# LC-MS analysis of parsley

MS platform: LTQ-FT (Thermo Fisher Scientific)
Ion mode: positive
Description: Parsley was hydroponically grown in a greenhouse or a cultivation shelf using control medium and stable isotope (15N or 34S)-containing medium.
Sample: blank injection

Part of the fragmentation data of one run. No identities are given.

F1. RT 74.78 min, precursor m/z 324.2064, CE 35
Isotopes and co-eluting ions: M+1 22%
peak_mz  int
268.1780  100
212.0496  3

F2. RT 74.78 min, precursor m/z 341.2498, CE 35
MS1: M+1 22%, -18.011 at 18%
peak_mz  int
325.2379  100
307.2401  2

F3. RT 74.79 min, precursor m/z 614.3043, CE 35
peak_mz  int
596.9269  100
595.7959  83
568.2158  56
594.9561  55
597.6264  40
569.3704  36
253.1274  34
587.9863  27
494.8713  26
539.2298  24
502.5245  20
405.3013  20
337.3402  18
582.0820  18
524.5560  18
469.3504  17
591.5545  17
570.3994  16

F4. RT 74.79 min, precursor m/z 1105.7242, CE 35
peak_mz  int
1063.4302  100
563.8458  80
1085.2483  35
961.1166  21
1095.3916  18
904.9070  14
853.5538  12
1060.1465  10
1072.1111  9
795.3212  9

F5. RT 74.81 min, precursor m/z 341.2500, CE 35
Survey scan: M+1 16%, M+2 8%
peak_mz  int
323.2499  100
247.2344  5
135.0249  4
305.2457  3
161.0378  3
149.1195  3
121.0943  2
217.1556  2
175.1282  2
108.9602  2
245.2075  2

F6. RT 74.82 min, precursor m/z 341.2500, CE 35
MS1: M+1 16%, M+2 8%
peak_mz  int
325.1745  100
307.2335  4

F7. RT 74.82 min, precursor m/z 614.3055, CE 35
peak_mz  int
567.9103  100
595.5547  64
577.7189  63
409.4879  46
596.2510  45
329.0437  39
593.2818  26
578.3195  23
426.2867  22
363.2534  21
501.8130  20
586.6049  19
313.0449  19
399.2339  18
413.1994  17
293.3062  15
597.0406  15
313.9460  14

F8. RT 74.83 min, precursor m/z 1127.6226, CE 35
peak_mz  int
1109.3469  100
1060.8014  32
711.4327  26
1125.9871  24
884.0111  24
1043.2472  21
1082.5725  8
826.3690  6

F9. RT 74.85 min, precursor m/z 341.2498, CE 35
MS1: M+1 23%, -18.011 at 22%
peak_mz  int
325.2221  100
307.1493  4

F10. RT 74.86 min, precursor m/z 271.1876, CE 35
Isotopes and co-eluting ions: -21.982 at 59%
peak_mz  int
253.2054  100
157.0552  6
193.1585  6
81.0371  4
147.0283  4
171.1165  4
225.1126  4
128.8675  4
215.2341  4
159.1755  3
183.1287  3
142.9917  3
111.0685  3
173.0626  3
227.0592  3
262.8563  3
243.1309  2
123.0145  2

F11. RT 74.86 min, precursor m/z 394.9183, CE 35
peak_mz  int
377.3683  100
309.0339  4
349.4211  4
323.3430  3
372.0508  3
279.1968  3
300.6896  3
363.4196  2
337.3690  2
195.0007  2

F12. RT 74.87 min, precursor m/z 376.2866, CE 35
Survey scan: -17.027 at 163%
peak_mz  int
359.1511  100
358.2855  53
341.3894  52
335.1241  22
357.1726  20
346.7907  16
110.9592  11
255.0609  10
364.1465  9
163.8170  8
313.1724  8
348.3138  8
219.1404  7
290.9510  7
359.8159  7
336.0781  6
339.6823  6
264.0717  6

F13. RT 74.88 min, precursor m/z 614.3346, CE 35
peak_mz  int
596.0709  100
596.9188  42
582.5544  35
553.5597  28
523.6720  20
551.6334  18
568.6981  16
572.9462  15
486.3467  14
567.7332  13
550.0823  13
502.9350  12
531.2745  12
558.4531  12
548.0411  11
529.6002  11
560.0493  11
196.1308  11

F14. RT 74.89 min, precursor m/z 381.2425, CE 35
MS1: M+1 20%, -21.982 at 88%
peak_mz  int
363.2198  100
364.3743  5
346.3108  4
323.2130  3
339.7693  3
321.2513  3
334.6965  2
241.0672  2

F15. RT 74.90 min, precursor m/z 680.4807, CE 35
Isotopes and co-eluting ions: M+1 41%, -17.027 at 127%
peak_mz  int
662.5992  100
670.8215  39
661.9788  34
630.6990  27
635.0599  24
647.4867  19
545.2742  17
671.4497  17
372.1533  16
492.4747  15
592.0600  14
644.4273  14
661.3295  13
605.3070  13
621.7531  12
653.2393  12
427.3251  12
637.3774  12

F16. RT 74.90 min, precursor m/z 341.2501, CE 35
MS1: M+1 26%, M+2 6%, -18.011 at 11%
peak_mz  int
324.2685  100
323.2454  57
109.0853  4
121.0459  3
135.1620  3
248.2997  3
300.9256  3
175.1289  3
142.9655  3
147.0331  2
188.9232  2
149.1460  2
293.2267  2
150.0582  2

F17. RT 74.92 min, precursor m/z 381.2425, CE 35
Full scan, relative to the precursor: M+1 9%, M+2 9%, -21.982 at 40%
peak_mz  int
363.2907  100
362.4033  10
346.3889  6
364.3554  5
339.7087  5
335.3243  3
307.2216  2
359.8686  2

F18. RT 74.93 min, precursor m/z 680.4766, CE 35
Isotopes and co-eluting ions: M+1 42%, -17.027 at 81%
peak_mz  int
662.0540  100
666.3035  34
663.2126  28
619.8146  21
605.3286  17
263.2603  16
621.5929  16
483.0869  13
584.7104  13
635.3542  13
644.1563  12
601.0787  12
494.4487  11
616.2443  11
631.7109  10
593.0162  10
430.3887  9
530.8323  9

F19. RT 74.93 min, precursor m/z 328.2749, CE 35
peak_mz  int
310.2770  100
250.2662  7
214.1496  5
228.1851  4
213.0889  4
282.2484  4
129.1003  4
292.0420  4
143.0385  3
281.1168  3
297.0718  3
311.0280  3
253.1317  3
111.1220  3
215.1382  2
186.1190  2
185.1487  2

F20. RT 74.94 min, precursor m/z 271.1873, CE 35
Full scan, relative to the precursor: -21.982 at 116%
peak_mz  int
253.1993  100
193.0825  12
230.0841  10
225.1981  10
143.0443  8
171.0056  7
123.0612  5
129.0893  5
154.9776  5
76.9212  5
235.2135  4
156.9982  3
201.1458  3
173.1568  3
118.9214  2
247.9432  2
165.0969  2
121.0657  2

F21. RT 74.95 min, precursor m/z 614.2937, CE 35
peak_mz  int
596.2582  100
595.1973  65
568.3760  58
567.6142  56
578.3864  47
597.3229  34
572.1681  32
520.2020  28
569.3364  28
553.3252  27
483.4366  26
346.9621  26
559.1714  21
436.0558  20
540.6635  19
277.2324  17
372.0841  16
477.4017  14

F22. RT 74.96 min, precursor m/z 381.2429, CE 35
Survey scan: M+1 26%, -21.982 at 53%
peak_mz  int
363.2436  100
364.2448  5
346.4164  4
322.9877  3
372.4597  2
335.3472  2

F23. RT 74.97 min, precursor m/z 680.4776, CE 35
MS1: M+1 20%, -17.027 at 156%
peak_mz  int
662.3741  100
663.1420  42
630.3145  27
645.1076  26
543.0198  26
448.2317  24
595.5804  22
423.6887  18
566.6522  18
674.8413  16
626.2123  16
639.0612  15
417.3313  14
338.1139  10
324.2781  9
430.4915  8
483.6567  8
347.1104  8

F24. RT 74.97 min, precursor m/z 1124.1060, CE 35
peak_mz  int
992.1401  100
890.9224  66
1076.1204  62
991.1768  59
872.0775  45
930.4968  44
637.2987  40
1082.2605  33
779.1386  32
1001.2458  29
1077.5957  19
923.4066  14
1009.5773  13

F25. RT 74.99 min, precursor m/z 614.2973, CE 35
peak_mz  int
596.3397  100
604.6933  65
567.9282  65
595.7242  64
553.5373  50
569.6208  35
325.3184  31
582.4191  28
568.7152  26
349.0096  24
513.2888  21
565.4444  21
371.2944  19
557.3620  18
492.3701  18
484.0150  17
425.4414  17
478.5703  17

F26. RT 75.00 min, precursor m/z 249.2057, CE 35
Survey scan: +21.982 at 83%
peak_mz  int
172.9267  100
114.9312  29
231.1648  18
174.9823  9
117.0453  9
100.8753  8
191.0957  5
202.8863  4
208.0870  4
193.0832  4
159.0347  3
189.0903  3
177.0353  2
149.1323  2

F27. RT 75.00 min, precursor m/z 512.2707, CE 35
peak_mz  int
494.3780  100
490.4313  58
466.2244  42
495.2547  38
502.6596  34
471.1260  26
423.4662  21
384.2584  19
219.2139  19
459.9781  18
456.4230  18
430.9921  17
427.1317  16
452.7607  16
484.7292  16
475.8557  15
414.5061  14
313.3189  13

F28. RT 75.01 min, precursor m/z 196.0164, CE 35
peak_mz  int
154.9479  100
138.0250  82
184.1743  21
178.0883  16
139.0796  11
177.2025  10
136.9083  8
151.0192  8
151.9770  7
153.1703  6
167.0596  5
95.0935  5
175.9694  5
168.0216  4
133.1438  4
149.0903  3
180.1594  3
108.9764  3

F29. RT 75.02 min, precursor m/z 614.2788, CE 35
peak_mz  int
595.8013  100
596.5068  74
483.2996  49
567.8928  34
333.1535  31
517.4774  22
575.4760  18
472.3727  16
481.5211  16
593.6064  15
553.2747  15
568.7654  13
506.4887  13
560.3220  13
288.1646  12
337.0043  12
597.2043  12
456.4822  11

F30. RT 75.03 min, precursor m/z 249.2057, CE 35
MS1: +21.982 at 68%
peak_mz  int
172.9371  100
230.9712  10
116.9690  9
174.9982  6
100.9388  6
191.1368  5
221.1213  4
203.1244  4
208.0624  3
112.9285  2
213.2223  2
